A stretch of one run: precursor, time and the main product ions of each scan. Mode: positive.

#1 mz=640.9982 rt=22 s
#mz	rel. int.
175.0437	72
229.0712	67
281.0460	76
418.0047	74
425.0154	100
429.8627	85
434.9660	71
455.9129	85
500.9861	72
518.0118	89
602.0109	92

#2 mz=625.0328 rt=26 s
#mz	rel. int.
331.9526	2
393.9692	4
413.9772	2
455.9885	2
475.9942	3
477.9885	5
540.0062	12
541.0078	3
558.0183	5
622.0290	100
623.0320	33

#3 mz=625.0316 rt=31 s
#mz	rel. int.
393.9703	4
455.9863	3
475.9940	3
477.9911	5
540.0053	12
541.0102	3
558.0219	5
622.0289	100
623.0311	34

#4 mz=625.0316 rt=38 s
#mz	rel. int.
393.9690	4
413.9770	3
415.9717	2
455.9884	3
475.9948	4
477.9875	6
540.0053	14
541.0078	3
558.0157	5
622.0288	100
623.0322	32

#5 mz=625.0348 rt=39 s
#mz	rel. int.
331.9531	3
393.9727	4
413.9786	2
455.9883	3
475.9953	3
477.9927	5
540.0076	13
541.0074	4
558.0173	5
622.0287	100
623.0325	33

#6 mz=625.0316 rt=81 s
#mz	rel. int.
393.9700	3
413.9761	3
415.9738	3
455.9877	3
475.9940	3
477.9890	6
540.0059	15
541.0109	3
558.0151	5
622.0287	100
623.0317	34

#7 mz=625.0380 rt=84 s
#mz	rel. int.
331.9521	3
393.9720	3
413.9773	3
455.9873	3
475.9961	3
477.9903	5
540.0058	12
541.0100	4
558.0151	5
622.0291	100
623.0330	33

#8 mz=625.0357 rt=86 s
#mz	rel. int.
331.9556	2
393.9712	3
415.9745	2
455.9879	4
475.9932	4
477.9881	6
540.0062	16
541.0100	4
558.0159	4
622.0294	100
623.0336	34

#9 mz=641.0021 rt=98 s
#mz	rel. int.
230.9755	50
231.9359	55
419.9787	47
507.9552	50
517.0831	55
602.0168	100
603.0374	57

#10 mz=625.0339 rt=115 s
#mz	rel. int.
331.9538	2
393.9722	3
413.9759	2
415.9726	2
455.9869	3
475.9930	4
477.9887	5
540.0070	13
541.0078	4
558.0158	5
622.0294	100
623.0327	29

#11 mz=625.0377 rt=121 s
#mz	rel. int.
393.9709	4
413.9741	2
415.9713	2
455.9865	3
475.9951	3
477.9908	4
540.0042	13
541.0095	2
558.0161	4
622.0287	100
623.0318	31

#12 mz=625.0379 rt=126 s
#mz	rel. int.
331.9529	2
393.9696	3
413.9760	2
415.9726	3
455.9897	3
475.9945	4
477.9890	5
540.0054	15
541.0077	4
558.0139	6
622.0289	100
623.0322	33

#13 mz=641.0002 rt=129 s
#mz	rel. int.
161.0241	37
278.9861	45
291.9610	46
353.0478	34
373.9645	45
414.0633	45
415.0042	38
417.0493	35
448.9378	37
455.9320	41
469.1897	37
499.9930	41
506.9626	41
527.7774	34
579.1573	37
602.0256	100
602.0635	52

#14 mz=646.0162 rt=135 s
#mz	rel. int.
363.9697	6
402.8937	7
434.9464	5
450.9253	7
458.9008	5
504.4172	8
514.0541	6
644.0086	100
646.0123	20

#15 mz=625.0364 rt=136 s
#mz	rel. int.
393.9731	4
413.9753	2
415.9753	2
455.9861	3
475.9940	3
477.9896	5
540.0055	14
541.0097	4
558.0176	4
622.0289	100
623.0320	29

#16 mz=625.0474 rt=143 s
#mz	rel. int.
331.9555	2
393.9686	3
413.9759	2
415.9728	2
455.9860	3
475.9936	3
477.9900	5
540.0050	14
541.0076	3
558.0153	5
622.0287	100
623.0314	33

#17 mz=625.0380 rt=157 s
#mz	rel. int.
393.9714	4
413.9755	3
455.9832	3
475.9929	3
477.9905	6
540.0044	14
541.0094	4
558.0189	5
622.0287	100
623.0327	33

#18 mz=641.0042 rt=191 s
#mz	rel. int.
270.0195	28
279.0541	34
310.9304	22
335.8834	39
385.9264	22
390.0016	21
401.9202	37
462.9945	29
475.9837	23
492.9443	22
507.1667	36
562.0168	29
602.0097	100
603.0129	36

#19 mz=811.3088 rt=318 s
#mz	rel. int.
130.0648	6
155.0437	4
163.0869	6
167.0316	4
173.1352	8
181.1045	5
203.1190	5
211.1544	4
213.0815	5
226.1632	5
229.9421	4
231.0988	4
308.1064	5
341.1814	4
349.1996	4
375.1296	4
395.0350	4
406.2126	4
409.1685	11
410.1656	4
425.1361	100
426.1360	23
427.1371	4
427.2366	4
497.9434	4
530.2791	5
549.2445	4
563.8177	5
626.3145	4
665.3655	5
673.3124	5
696.4033	6
739.8123	4
758.0875	4
770.9744	5
787.6371	5

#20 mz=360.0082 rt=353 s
#mz	rel. int.
111.9955	64
161.0124	87
164.9070	75
176.0573	62
182.0281	65
245.9310	58
247.9216	58
253.0011	50
254.9342	58
269.9974	50
313.1935	100
331.9720	50
342.2354	51
357.2147	62

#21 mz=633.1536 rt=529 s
#mz	rel. int.
140.0653	4
178.9060	5
223.0642	13
225.0551	7
226.0451	14
255.8504	4
258.0070	5
268.0167	4
287.0038	11
299.0569	9
300.0639	5
300.1133	5
301.0671	15
341.0122	7
356.0740	8
357.0693	16
358.0641	14
361.0309	7
368.7289	7
371.1066	5
372.1267	4
374.1017	4
376.1301	8
395.4710	5
541.6491	5
578.2207	4
614.4451	5
633.1476	100

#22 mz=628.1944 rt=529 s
#mz	rel. int.
149.0612	5
207.0344	5
223.0646	35
224.0620	16
225.0441	12
226.0450	12
227.0579	5
267.0037	7
281.0528	20
282.0586	8
283.0363	5
285.0088	30
286.0216	6
286.9956	8
297.0809	5
299.0612	57
300.0622	6
301.0638	7
303.0171	14
303.0435	9
304.0204	7
337.8289	5
341.0188	5
355.0712	100
355.1148	5
356.0703	23
357.0697	21
358.0599	6
359.0262	16
360.0304	16
371.1035	22
372.1069	9
373.0857	9
374.0790	5
429.0854	9
625.0378	7

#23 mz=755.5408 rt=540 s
#mz	rel. int.
117.0929	100
157.1207	32
186.1177	31
197.1150	25
233.1718	31
244.0406	23
244.1626	31
275.9582	23
282.8301	27
317.0503	30
331.2108	22
347.2326	22
371.2446	49
389.2489	50
417.8615	23
418.7122	24
445.2830	23
491.2795	22
505.3309	80
506.3302	22
538.7868	35
561.3705	21
563.3820	80
586.5898	23
599.4220	21
619.3918	30
620.3972	24
621.4266	47
643.4380	22
668.6318	30
679.4598	35
711.6201	25
736.4943	22
738.5268	21

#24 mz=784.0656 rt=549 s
#mz	rel. int.
87.0479	31
117.0894	75
118.0912	41
140.0716	31
175.1346	97
233.1817	30
235.1716	25
289.2053	27
291.2159	29
331.2177	58
342.7770	39
389.2461	44
389.7705	25
425.3230	25
438.6743	25
445.2692	43
447.2940	77
448.2966	29
450.3040	26
455.7752	30
486.9803	30
505.3366	100
545.3701	41
547.3553	29
563.3744	47
583.4094	31
621.4272	62
622.4175	64
638.9670	26
647.6741	25
678.4255	27
679.4548	33
679.5178	30
680.4763	40
727.7229	25
737.4832	70

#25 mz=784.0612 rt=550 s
#mz	rel. int.
117.0917	100
157.1254	33
175.1332	50
177.1037	34
186.1232	60
190.9071	25
205.1569	37
206.1434	35
221.9523	24
231.1568	52
233.1723	33
241.0941	33
292.9258	24
313.1910	40
324.8484	30
331.2149	35
371.2351	38
389.2543	79
393.8316	28
405.2273	24
429.2826	58
447.2934	85
448.3051	48
449.3380	24
467.7254	24
503.3209	58
505.3407	99
561.3690	27
563.3879	50
564.3740	26
604.4178	37
621.4327	51
622.4270	27
622.5931	25
679.4760	52
737.4999	24

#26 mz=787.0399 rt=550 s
#mz	rel. int.
115.0756	10
117.0928	9
157.1187	10
215.1472	8
281.0009	6
284.8069	9
313.1929	11
313.2213	6
314.0960	7
329.1877	6
331.0490	6
334.2308	6
363.1129	6
389.2625	6
404.1265	6
447.2858	25
448.3110	9
450.3475	6
469.8371	6
505.3304	16
506.3336	10
513.6627	6
563.3836	17
564.3842	11
621.4180	11
679.3483	6
679.4752	10
680.4618	6
737.5037	7
787.0419	100

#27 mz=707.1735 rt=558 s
#mz	rel. int.
167.0543	7
170.0311	3
223.0631	10
225.0628	5
226.0446	7
227.0396	3
233.1777	3
270.9821	5
281.0476	5
282.0476	4
284.8133	4
287.0165	7
300.0625	5
301.0616	9
301.0928	3
302.0653	5
341.0200	3
355.0700	14
356.0752	7
357.0722	12
358.0740	7
359.0206	4
360.0233	4
361.0191	5
362.0332	4
371.1101	4
374.0782	4
375.0880	5
383.7089	4
417.7303	3
425.2475	3
430.0883	10
431.0802	4
446.9114	4
622.0201	6
707.1711	100

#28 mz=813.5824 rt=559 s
#mz	rel. int.
108.0889	22
135.1063	23
157.1248	25
175.1347	97
186.1238	27
197.1123	21
233.1746	100
273.1910	21
284.8101	20
287.0813	19
313.2116	20
331.2196	24
387.2329	30
389.2473	38
390.2585	32
429.2769	48
447.2923	84
448.2946	20
477.6592	18
505.3400	55
506.3411	21
561.3643	19
563.3890	87
564.3813	18
619.4075	37
621.4196	20
661.4476	18
674.4904	19
679.4608	55
681.4554	19
737.5104	36
738.5145	46
795.5262	48
795.5720	43
796.5465	24
811.5269	21

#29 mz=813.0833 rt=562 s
#mz	rel. int.
108.0866	26
117.0927	100
118.0937	58
140.0630	22
157.1235	80
175.1357	58
176.1435	29
197.1285	24
215.9978	26
233.1739	52
244.1674	27
284.8159	68
291.2124	23
309.2299	25
331.2196	43
368.7419	23
371.2431	29
389.2577	68
390.2612	31
437.9876	24
445.2747	30
447.2802	27
448.3816	29
505.3392	62
506.3360	46
563.3718	56
564.3944	31
621.4144	48
679.4730	26
680.4678	26
735.4935	28
737.4896	30
738.4904	28
739.4693	24
795.5546	37
808.0365	23

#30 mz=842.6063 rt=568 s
#mz	rel. int.
116.0864	17
117.0880	14
157.1243	31
171.0069	17
175.1347	47
177.1216	18
246.8375	14
254.8426	15
266.1020	14
284.8099	24
291.2136	14
313.1977	22
371.2430	32
389.2551	50
390.2509	26
429.2842	16
447.2971	24
447.8108	14
448.2977	26
483.3588	14
505.3314	85
506.3365	17
545.3546	25
563.3761	50
564.3839	22
607.9170	16
616.5995	14
621.4229	65
661.4598	15
677.4453	29
679.4634	100
680.4698	23
737.5104	54
790.5743	15
795.5488	43
796.5576	28

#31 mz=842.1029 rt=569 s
#mz	rel. int.
115.0785	67
117.0899	17
120.0810	13
135.0987	13
157.1048	15
175.1334	68
176.1299	12
186.1235	26
233.1779	45
273.1776	14
284.8109	21
331.2108	29
371.2384	41
389.2537	84
446.2859	13
447.2943	100
448.2992	14
505.3391	69
506.3426	19
507.3330	12
563.3745	49
603.4120	19
619.4185	24
620.4209	15
621.4214	79
622.4247	27
679.4606	77
680.4865	16
720.4969	14
737.5093	58
738.4982	21
792.5768	15
793.5171	18
795.5465	38
796.5588	16
842.1143	14

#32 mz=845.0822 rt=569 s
#mz	rel. int.
117.0910	5
189.1071	3
216.0731	3
239.9938	3
246.8331	4
293.6982	3
313.2033	3
331.2118	5
367.1651	3
371.2482	3
380.7632	3
387.2370	4
389.2525	7
401.0287	3
447.2987	12
448.2946	8
503.7107	3
505.3335	8
506.3354	4
507.3365	4
562.3582	3
563.3788	16
574.1082	3
621.4180	8
622.4274	9
623.4030	3
679.4556	5
680.4734	4
736.4818	3
737.4973	3
738.4998	4
795.5309	6
796.5580	3
842.6116	3
843.5716	6
845.0839	100

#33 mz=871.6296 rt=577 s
#mz	rel. int.
117.0933	33
157.1192	22
158.1302	15
159.1602	16
167.1277	18
175.1327	69
176.1339	15
186.1229	19
215.1478	30
233.1764	47
284.8180	35
313.1980	21
331.2082	39
360.2409	15
371.1689	20
389.2564	48
390.2500	30
447.2897	62
448.3018	33
505.3406	29
506.3350	15
563.3781	61
564.3836	22
590.0641	18
621.4157	68
622.4206	33
661.4473	18
679.4615	100
737.5129	43
738.5276	16
795.5427	58
796.5568	48
797.5536	16
851.5576	15
853.5945	47
854.5893	18

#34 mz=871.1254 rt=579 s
#mz	rel. int.
97.0665	19
99.0813	23
115.0778	29
117.0914	60
175.1326	76
177.1205	17
252.1923	14
284.8109	16
314.2043	13
389.2472	79
390.2464	24
425.3087	12
429.2849	17
430.2850	13
445.3044	13
447.2896	86
505.3342	69
506.3260	16
563.3799	45
563.4467	14
620.4116	21
621.4196	63
677.4409	12
678.4515	14
679.4617	100
680.4585	34
719.4948	12
720.4808	13
737.5045	31
738.5043	29
763.1677	12
795.5559	69
835.5924	20
839.5700	14
853.5840	28
854.6010	17

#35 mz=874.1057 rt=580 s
#mz	rel. int.
117.0892	3
157.1246	5
233.1841	7
284.8125	8
302.8218	3
313.1973	4
314.1999	6
331.2182	7
371.2374	5
389.2531	12
390.2533	3
447.2911	11
487.3195	3
492.3269	3
505.3490	10
563.3790	14
564.3815	8
619.4072	4
621.4166	9
622.4289	9
661.4419	3
679.4648	10
680.4702	7
737.5103	12
738.5013	7
739.5072	5
793.5350	4
795.5400	12
796.5535	6
839.5720	7
843.2226	3
853.5912	7
863.1380	4
872.1438	4
872.6044	7
874.1030	100

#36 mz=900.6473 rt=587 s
#mz	rel. int.
99.0795	16
115.0773	28
117.0889	41
157.1208	19
158.0072	13
158.1253	13
166.1293	13
175.1333	100
176.1532	14
186.1229	14
233.1753	41
273.1882	18
313.1956	26
329.1927	12
349.2579	21
371.1616	15
371.2387	23
389.2531	73
447.2893	85
503.3242	21
505.3310	62
563.3708	58
564.3864	13
619.4161	20
621.4188	40
622.4218	37
679.4641	69
680.4590	20
735.4959	17
737.5067	44
738.4963	13
795.5419	71
796.5627	18
853.5861	58
854.5859	29
855.5922	14

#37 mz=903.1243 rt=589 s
#mz	rel. int.
117.0926	20
158.1149	3
184.8857	3
210.9201	5
234.1815	3
255.1633	9
256.1542	3
265.1810	4
331.2132	4
363.9310	3
379.1723	3
389.2475	13
447.2959	18
448.2912	3
469.3520	3
474.5635	5
479.0783	3
505.3307	7
506.3526	6
545.3644	4
563.3701	17
569.0024	3
621.4166	17
622.4282	8
679.4628	11
680.4688	10
735.4927	3
737.5000	8
738.5119	4
795.5453	8
796.5348	6
853.5820	10
854.6001	8
900.6317	4
901.6190	4
903.1240	100

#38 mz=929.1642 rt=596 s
#mz	rel. int.
117.0907	100
148.9241	17
157.1246	45
175.1372	53
185.9444	19
186.9211	19
215.1416	19
215.1637	19
233.1753	86
235.1511	17
251.1871	26
284.8121	27
291.2096	31
292.2223	19
295.1853	19
302.2022	29
334.9691	18
389.2661	29
447.2976	80
483.7502	20
505.3343	28
506.3392	22
563.3823	60
564.3834	27
621.4145	51
622.4292	38
674.4861	17
679.4629	35
680.4879	28
737.4987	72
738.5468	30
795.5416	30
796.5425	20
853.5863	52
854.5861	18
911.6305	35

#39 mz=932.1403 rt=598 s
#mz	rel. int.
99.0846	6
117.0904	6
135.0513	5
157.1214	8
158.9754	6
215.1438	6
218.9288	7
272.9984	6
314.2028	6
331.2109	11
371.2361	6
387.2316	9
389.2556	8
404.1907	6
429.2847	7
447.2942	12
464.6752	6
505.3247	15
505.3639	10
523.0784	6
563.3799	30
564.3830	6
621.4214	25
622.4187	12
679.4636	14
680.4630	11
681.4871	8
737.4953	17
738.5013	9
795.5590	12
796.5524	9
853.5732	11
854.5869	13
911.6279	10
930.6376	6
932.1411	100

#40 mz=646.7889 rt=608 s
#mz	rel. int.
117.0933	36
158.9630	23
175.1349	18
186.1183	15
228.9714	17
233.1723	16
241.9720	14
309.2257	15
313.2012	22
322.2027	24
331.2112	15
351.2223	15
380.2552	17
389.2589	67
390.2428	21
429.2874	19
438.2942	53
438.7859	20
445.2817	21
447.2957	84
467.3158	24
467.8169	18
496.3432	24
496.8287	38
505.3334	74
506.3389	28
507.3374	18
525.3580	15
545.3654	38
554.3612	22
561.3634	16
563.3798	100
564.3774	24
603.4084	15
621.4246	80
622.4156	15

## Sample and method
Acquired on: impact
Sample: run type: blank; method: C18 RP-UHPLC, Bruker Maxis Impact, positive ESI
Project: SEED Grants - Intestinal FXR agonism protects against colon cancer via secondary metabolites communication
